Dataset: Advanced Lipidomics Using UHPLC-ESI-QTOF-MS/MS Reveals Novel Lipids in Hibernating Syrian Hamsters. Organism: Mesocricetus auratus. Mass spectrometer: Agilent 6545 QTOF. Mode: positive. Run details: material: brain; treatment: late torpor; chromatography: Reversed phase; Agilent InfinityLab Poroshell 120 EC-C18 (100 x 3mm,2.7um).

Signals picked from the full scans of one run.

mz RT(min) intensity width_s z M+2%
169.966 12.13 1.1e3 81 - -
729.602 12.13 1.1e3 7 - -
683.595 12.13 1.1e3 20 - -
858.703 12.14 3.1e3 5 1 -
804.648 12.14 2.7e3 4 - -
629.501 12.14 9.2e2 16 - -
831.668 12.16 6.0e3 7 - -
822.679 12.16 5.9e3 4 - -
856.680 12.16 5.7e3 5 1 -
537.395 12.16 5.1e3 17 - -
846.622 12.16 4.4e3 23 - -
579.535 12.16 3.4e3 4 - -
613.476 12.16 3.2e3 43 - -
868.603 12.16 2.1e3 29 - -
615.571 12.16 1.7e3 4 - -
822.637 12.16 1.4e3 4 - -
763.553 12.16 1.3e3 7 - -
538.534 12.16 1.1e3 14 - -
860.697 12.18 6.1e3 4 - -
839.709 12.18 3.0e3 16 - -
727.545 12.18 3.0e3 4 - -
681.615 12.18 2.3e3 6 1 -
896.766 12.18 2.2e3 4 - -
980.849 12.18 1.2e3 7 - -
403.233 12.18 1.0e3 10 - -
980.277 12.19 5.7e3 4 1 80
666.604 12.19 3.6e3 6 1 -
671.558 12.19 3.5e3 5 1 -
599.575 12.19 2.2e3 4 - -
631.566 12.19 1.2e3 7 - -
603.532 12.21 5.5e3 5 1 -
644.595 12.21 4.7e3 5 - -
604.602 12.21 3.6e3 3 - -
598.577 12.21 3.3e3 4 - -
551.541 12.21 2.4e3 17 1 -
563.542 12.21 1.5e3 6 - -
646.601 12.21 1.2e3 13 - -
890.584 12.21 1.1e3 29 - -
419.352 12.21 8.5e2 12 - -
776.652 12.23 4.6e3 7 1 19
629.549 12.23 2.3e3 6 - -
824.650 12.23 2.2e3 6 - -
784.662 12.23 1.3e3 12 - -
857.719 12.24 5.1e3 5 1 -
668.650 12.24 4.0e3 4 - -
869.668 12.24 3.3e3 4 - -
697.611 12.24 3.1e3 12 1 22
656.583 12.24 2.3e3 13 - -
674.626 12.24 1.4e3 7 - -
861.720 12.24 1.3e3 4 - -
783.679 12.24 1.0e3 15 - -
881.755 12.24 1.0e3 25 - -
178.134 12.24 9.6e2 9 - -
665.619 12.24 9.5e2 9 - -
772.621 12.26 5.3e3 6 1 -
842.711 12.26 4.7e3 4 1 -
824.705 12.26 3.5e3 6 - -
811.606 12.26 2.6e3 4 - -
823.713 12.26 2.3e3 29 - -
1087.797 12.26 2.2e3 9 - -
163.968 12.26 2.2e3 96 - -
841.719 12.26 2.2e3 8 - -
794.603 12.26 1.7e3 5 - -
653.636 12.26 1.1e3 8 - -
679.632 12.26 9.6e2 8 - -
363.310 12.26 8.8e2 8 - -
895.767 12.26 8.4e2 20 - -
1114.852 12.28 4.3e3 3 - -
1052.765 12.28 3.0e3 4 - -
1056.798 12.28 2.5e3 5 - -
921.311 12.28 1.4e3 6 - -
839.737 12.28 1.4e3 17 - -
768.670 12.28 1.0e3 11 - -
1054.790 12.28 9.2e2 6 - -
449.395 12.28 8.7e2 9 - -
818.663 12.29 5.4e3 6 1 -
928.748 12.29 4.1e3 6 1 -
100.076 12.29 1.6e3 138 - -
568.561 12.29 1.5e3 15 - -
840.716 12.29 1.5e3 16 - -
607.612 12.29 1.2e3 28 - -
785.664 12.29 1.1e3 13 - -
732.546 12.29 8.8e2 346 - -
866.660 12.31 4.2e3 6 1 -
652.649 12.31 2.7e3 11 - -
739.633 12.31 2.4e3 7 - -
892.675 12.31 1.9e3 6 1 -
724.657 12.31 1.4e3 14 - -
654.604 12.31 9.0e2 5 - -
672.626 12.33 5.9e3 4 1 -
624.617 12.33 4.8e3 26 - -
1056.296 12.33 4.5e3 4 1 -
682.681 12.33 3.4e3 4 - -
589.530 12.33 3.3e3 18 1 -
384.362 12.33 2.5e3 57 - -
848.694 12.33 2.2e3 4 - -
827.710 12.33 1.3e3 12 - -
781.700 12.33 8.0e2 9 - -
172.096 12.33 7.4e2 12 - -
1054.295 12.34 3.8e3 4 1 -
956.768 12.34 3.5e3 4 1 -
1032.795 12.34 3.0e3 9 1 -
684.626 12.34 2.7e3 5 - -
1091.855 12.34 2.5e3 5 - -
752.720 12.34 1.4e3 7 - -
355.368 12.34 8.0e2 9 - -
1040.835 12.36 5.0e3 5 1 -
982.782 12.36 3.3e3 5 1 -
636.631 12.36 3.1e3 5 - -
726.707 12.36 2.5e3 5 - -
724.689 12.36 1.3e3 7 - -
991.936 12.36 1.1e3 29 1 -
1035.784 12.36 1.1e3 4 1 -
630.602 12.36 1.0e3 4 - -
892.831 12.36 8.8e2 9 - -
893.832 12.36 8.2e2 4 - -
424.338 12.36 7.5e2 7 - -
878.705 12.38 4.3e3 7 1 -
1072.840 12.38 4.1e3 4 - -
838.731 12.38 2.0e3 22 - -
866.704 12.38 1.7e3 4 - -
165.965 12.38 1.2e3 51 - -
854.743 12.38 1.0e3 24 - -
110.084 12.38 9.7e2 12 - -
119.089 12.38 9.6e2 89 - -
148.097 12.38 8.2e2 66 - -
808.618 12.39 4.6e3 4 1 -
812.653 12.39 4.3e3 4 - -
817.714 12.39 4.3e3 6 1 -
830.600 12.39 2.5e3 5 1 -
853.751 12.39 1.5e3 6 - -
810.703 12.39 1.5e3 7 - -
834.632 12.39 1.4e3 4 - -
957.735 12.39 1.3e3 16 1 -
856.723 12.39 1.2e3 4 - -
202.217 12.39 1.2e3 291 - -
655.598 12.39 1.1e3 6 - -
619.526 12.39 9.5e2 5 - -
370.387 12.39 7.7e2 12 - -
655.564 12.41 1.1e3 11 - -
531.407 12.41 8.2e2 103 - -
824.723 12.43 1.5e3 27 - -
825.716 12.43 1.2e3 8 - -
629.548 12.43 9.8e2 4 - -
842.696 12.43 9.2e2 13 - -
607.568 12.44 1.3e3 6 - -
621.628 12.44 1.1e3 21 - -
625.607 12.44 1.1e3 20 - -
711.626 12.44 1.0e3 19 - -
645.497 12.44 8.2e2 163 - -
689.547 12.46 5.4e3 4 1 -
1128.314 12.46 4.3e3 4 1 94
647.557 12.46 3.5e3 5 1 -
1080.796 12.46 2.6e3 4 - -
1048.840 12.46 2.4e3 5 1 -
663.532 12.46 2.2e3 4 - -
990.787 12.46 2.1e3 6 - -
633.581 12.46 1.9e3 7 1 -
694.636 12.46 1.5e3 4 - -
709.644 12.46 1.2e3 6 1 -
1016.802 12.46 1.2e3 8 - -
715.564 12.46 1.2e3 4 - -
1074.853 12.46 1.2e3 7 - -
643.597 12.46 7.4e2 12 - -
851.745 12.48 3.9e3 28 1 -
858.695 12.48 3.4e3 7 1 -
998.824 12.48 2.7e3 4 1 -
940.772 12.48 2.3e3 4 - -
696.695 12.48 1.7e3 4 - -
579.572 12.48 1.5e3 22 1 -
810.716 12.48 1.2e3 18 1 -
659.597 12.48 1.0e3 4 - -
971.751 12.48 9.7e2 16 - -
152.107 12.48 7.6e2 19 - -
735.661 12.48 7.6e2 5 - -
430.293 12.48 7.5e2 18 - -
916.749 12.48 7.4e2 4 - -
734.713 12.49 3.0e3 4 1 -
1024.841 12.49 2.9e3 4 1 49
1050.854 12.49 2.4e3 6 1 -
966.788 12.49 2.2e3 4 1 -
992.801 12.49 1.9e3 6 1 -
692.701 12.49 1.5e3 5 - -
650.645 12.51 4.0e3 3 - -
672.626 12.51 3.5e3 4 - -
657.581 12.51 1.7e3 7 - -
631.563 12.51 1.6e3 5 - -
1037.800 12.51 1.5e3 8 1 -
740.722 12.51 1.5e3 5 - -
712.682 12.51 8.9e2 12 - -
693.651 12.51 7.5e2 6 - -
725.641 12.53 3.2e3 9 1 -
684.614 12.53 2.3e3 9 1 -
937.739 12.53 2.3e3 6 1 -
1109.375 12.53 1.9e3 6 1 103
1068.346 12.53 1.5e3 5 1 84
800.655 12.53 1.1e3 5 1 -
627.604 12.53 1.1e3 6 - -
1034.814 12.54 6.2e3 5 1 28
830.698 12.54 2.5e3 7 1 -
